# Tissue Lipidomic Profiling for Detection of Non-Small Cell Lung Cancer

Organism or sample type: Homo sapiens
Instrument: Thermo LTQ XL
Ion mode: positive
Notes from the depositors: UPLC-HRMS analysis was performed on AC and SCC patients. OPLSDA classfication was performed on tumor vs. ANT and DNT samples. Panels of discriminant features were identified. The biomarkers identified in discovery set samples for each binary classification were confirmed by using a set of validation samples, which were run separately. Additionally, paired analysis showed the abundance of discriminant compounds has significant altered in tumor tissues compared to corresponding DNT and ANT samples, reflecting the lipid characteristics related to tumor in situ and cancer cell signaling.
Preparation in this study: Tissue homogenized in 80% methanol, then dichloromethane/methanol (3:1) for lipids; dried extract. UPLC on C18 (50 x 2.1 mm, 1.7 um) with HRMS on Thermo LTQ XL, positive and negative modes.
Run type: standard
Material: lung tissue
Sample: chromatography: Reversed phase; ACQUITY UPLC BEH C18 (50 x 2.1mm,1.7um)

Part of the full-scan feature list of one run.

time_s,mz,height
508,517.3112,9.8e4
508,425.0606,9.7e4
508,123.0807,9.0e4
509,685.1423,2.2e5
509,171.0481,1.7e5
509,161.0822,1.7e5
509,110.0604,1.5e5
509,359.0283,1.4e5
509,276.1958,1.4e5
509,346.3316,1.3e5
509,242.2841,1.3e5
509,548.1623,1.2e5
509,150.1026,1.1e5
509,116.0709,1.1e5
509,274.1050,9.2e4
510,712.2343,2.2e5
510,123.0919,1.5e5
510,749.5468,1.1e5
510,436.3407,1.0e5
512,134.0713,2.1e5
512,767.6491,1.6e5
512,495.3318,1.6e5
512,382.0442,1.5e5
512,152.0819,1.3e5
512,368.1131,1.1e5
512,806.5831,1.1e5
513,138.0914,1.8e5
513,731.6271,1.5e5
513,445.2123,1.5e5
513,698.2182,1.4e5
513,149.0710,1.3e5
513,164.0819,1.3e5
513,734.6489,1.3e5
513,154.0049,1.2e5
513,173.0810,1.2e5
513,473.2651,1.2e5
513,151.0353,1.2e5
513,283.2631,1.1e5
513,135.0554,1.1e5
513,241.2161,1.0e5
